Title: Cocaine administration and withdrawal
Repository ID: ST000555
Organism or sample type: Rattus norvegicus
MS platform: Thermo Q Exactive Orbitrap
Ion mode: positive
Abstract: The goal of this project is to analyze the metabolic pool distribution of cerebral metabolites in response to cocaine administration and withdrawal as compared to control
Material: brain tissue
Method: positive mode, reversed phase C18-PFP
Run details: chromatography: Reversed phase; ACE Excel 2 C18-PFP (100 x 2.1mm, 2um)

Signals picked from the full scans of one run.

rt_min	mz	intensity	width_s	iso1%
3.25	898.3	3.9e4	3	-
3.25	496.3	3.7e4	3	46
3.25	495.3	3.6e4	3	-
3.25	125.2	3.4e4	44	-
3.25	763.8	2.8e4	4	-
3.25	874.2	2.8e4	4	-
3.26	839.7	3.1e4	5	-
3.26	647.3	2.8e4	5	-
3.26	607.1	4.2e4	4	-
3.26	316.2	3.0e4	3	-
3.27	315.2	5.6e4	2	-
3.27	638.4	4.0e4	3	37
3.27	550.3	3.8e4	2	31
3.27	328.2	2.9e4	3	-
3.28	669.0	3.8e4	4	-
3.28	263.3	3.5e4	4	-
3.28	143.2	2.9e4	38	-
3.29	194.1	8.7e4	2	-
3.29	546.9	6.7e4	2	41
3.29	231.2	4.1e4	2	-
3.29	334.2	3.7e4	3	-
3.29	206.2	3.0e4	20	-
3.29	177.0	5.5e4	9	-
3.29	192.1	4.9e4	3	-
3.29	786.2	2.9e4	2	-
3.30	352.2	3.2e4	3	-
3.30	291.2	3.2e4	3	-
3.30	296.3	2.9e4	3	-
3.30	295.3	2.6e4	3	-
3.31	248.0	8.4e4	2	-
3.31	213.0	3.7e4	8	-
3.31	730.1	3.4e4	3	-
3.31	641.5	2.7e4	3	-
3.32	303.3	6.5e4	3	-
3.32	275.3	3.6e4	3	-
3.32	764.6	3.4e4	4	-
3.32	340.2	3.2e4	5	-
3.32	356.8	2.6e4	3	-
3.33	218.2	8.2e4	2	-
3.34	462.4	5.0e4	2	-
3.34	463.4	3.2e4	2	-
3.34	917.4	3.1e4	3	-
3.34	304.2	3.0e4	6	-
3.34	393.2	2.6e4	3	-
3.34	231.2	7.4e4	2	-
3.34	187.0	5.4e4	20	-
3.34	141.2	4.6e4	49	-
3.34	333.3	3.8e4	2	-
3.35	214.0	8.0e4	4	-
3.35	278.1	4.6e4	3	-
3.35	124.2	2.7e4	20	-
3.35	123.1	2.6e4	10	-
3.36	197.1	1.1e5	4	-
3.36	876.2	1.1e5	3	-
3.36	280.2	5.6e4	3	-
3.36	350.3	4.5e4	2	30
3.36	682.4	3.4e4	3	56
3.36	702.9	3.3e4	4	70
3.37	701.1	7.5e4	2	60
3.37	265.2	5.4e4	2	-
3.37	594.4	3.4e4	3	56
3.37	911.1	2.7e4	6	-
3.37	707.3	6.8e4	3	39
3.37	343.1	4.3e4	2	31
3.37	682.0	4.1e4	5	-
3.37	317.3	3.7e4	3	-
3.37	753.1	2.6e4	7	-
3.38	175.0	3.9e4	19	-
3.38	645.3	3.6e4	3	-
3.38	852.4	2.9e4	4	-
3.39	378.1	4.3e4	3	-
3.39	762.1	3.4e4	2	-
3.39	867.3	3.2e4	4	42
3.39	639.5	2.7e4	3	-
3.39	95.6	7.7e4	2	-
3.39	119.1	5.2e4	46	-
3.39	863.2	4.2e4	3	-
3.39	591.5	3.2e4	2	37
3.39	315.5	3.0e4	4	-
3.40	546.6	3.5e4	3	-
3.41	547.0	6.2e4	3	-
3.41	292.2	4.0e4	3	-
3.41	478.9	4.0e4	3	-
3.41	791.7	3.7e4	3	-
3.41	633.4	2.6e4	5	-
3.42	184.2	9.7e4	2	-
3.42	939.4	8.2e4	3	41
3.42	244.2	6.7e4	2	-
3.42	917.2	3.7e4	3	-
3.42	332.1	3.1e4	4	-
3.42	355.2	4.2e4	2	29
3.42	346.1	3.7e4	2	-
3.43	377.2	6.1e4	4	-
3.43	372.3	4.6e4	3	-
3.44	817.7	7.0e4	2	-
3.44	269.1	4.6e4	3	-
3.44	263.3	3.9e4	3	-
3.44	952.9	3.8e4	3	-
3.44	376.2	2.6e4	6	-
3.45	206.2	3.3e4	8	-
3.45	469.2	6.8e4	3	-
3.45	676.1	5.1e4	3	-
3.45	764.3	3.2e4	3	-
3.45	726.2	3.1e4	3	-
3.47	870.2	4.4e4	2	54
3.47	208.2	3.9e4	4	-
3.47	804.5	3.1e4	4	-
3.47	337.8	3.6e4	2	-
3.47	707.6	3.6e4	2	-
3.47	318.2	3.5e4	4	-
3.48	258.1	4.7e4	4	-
3.48	368.6	3.3e4	3	-
3.49	130.2	1.1e5	2	-
3.49	446.9	9.5e4	3	-
3.49	449.7	9.0e4	3	-
3.49	309.7	6.4e4	3	-
3.49	450.8	4.8e4	2	-
3.49	667.8	4.3e4	2	43
3.49	599.9	4.0e4	2	-
3.49	726.0	3.9e4	2	-
3.49	570.9	2.9e4	5	-
3.49	997.7	2.8e4	3	-
3.49	873.7	2.7e4	5	-
3.49	659.4	2.6e4	3	-
3.49	445.9	1.2e5	3	-
3.49	603.8	7.1e4	3	-
3.49	737.9	7.1e4	3	48
3.49	850.1	6.9e4	4	66
3.49	884.6	5.2e4	3	42
3.49	424.2	5.2e4	3	-
3.49	416.2	4.0e4	3	-
3.49	311.0	3.9e4	4	-
3.49	565.2	3.7e4	2	-
3.49	271.1	3.6e4	3	-
3.49	240.1	3.3e4	3	-
3.49	966.3	3.1e4	4	61
3.49	437.9	3.1e4	2	41
3.49	843.2	2.8e4	7	-
3.49	417.2	2.6e4	4	-
3.49	461.2	2.6e4	3	-
3.49	887.7	2.6e4	2	-
3.49	622.9	2.6e4	2	-
3.50	448.8	1.2e5	3	-
3.50	597.9	1.1e5	2	47
3.50	134.2	1.1e5	3	-
3.50	657.6	7.8e4	2	-
3.50	447.9	6.4e4	4	-
3.50	607.8	6.1e4	3	-
3.50	436.8	5.5e4	3	-
3.50	313.0	5.1e4	4	-
3.50	331.2	4.9e4	3	-
3.50	296.2	4.7e4	3	-
3.50	427.2	4.4e4	3	-
3.50	581.0	4.3e4	2	-
3.50	428.2	3.8e4	2	-
3.50	838.9	3.6e4	2	-
3.50	910.1	3.0e4	4	-
3.50	762.6	2.9e4	3	-
3.50	582.1	2.8e4	3	-
3.50	354.2	2.8e4	5	-
3.50	780.1	2.7e4	2	-
3.50	689.4	2.7e4	2	-
3.50	759.9	2.7e4	3	-
3.50	429.2	2.7e4	3	-
3.51	448.1	9.3e4	4	-
3.51	423.2	8.8e4	3	-
3.51	737.6	7.7e4	4	44
3.51	241.0	6.6e4	3	-
3.51	425.2	6.3e4	3	-
3.51	658.5	6.3e4	2	-
3.51	270.1	6.3e4	3	-
3.51	314.2	6.0e4	5	-
3.51	312.0	6.0e4	4	-
3.51	579.1	6.0e4	3	-
3.51	606.8	5.9e4	2	-
3.51	580.1	5.9e4	3	-
3.51	602.7	5.6e4	3	-
3.51	133.2	5.3e4	4	-
3.51	415.2	5.2e4	4	-
3.51	708.5	5.0e4	3	-
3.51	683.4	4.9e4	3	-
3.51	965.7	4.4e4	4	-
3.51	330.3	3.8e4	7	-
3.51	137.2	3.5e4	14	-
3.51	883.2	3.3e4	3	-
3.51	869.9	3.3e4	2	-
3.51	704.5	3.2e4	2	-
3.51	316.0	3.2e4	6	-
3.51	467.2	3.0e4	3	-
3.51	299.1	2.7e4	10	-
3.51	332.2	2.6e4	3	-
3.51	521.2	2.6e4	3	-
3.51	179.3	1.1e5	3	-
3.51	255.1	1.0e5	2	24
3.51	250.1	9.5e4	2	-
3.51	604.9	8.9e4	3	-
3.51	202.1	8.6e4	5	-
3.51	152.2	7.9e4	5	-
3.51	603.0	7.4e4	2	-
3.51	315.0	7.4e4	4	-
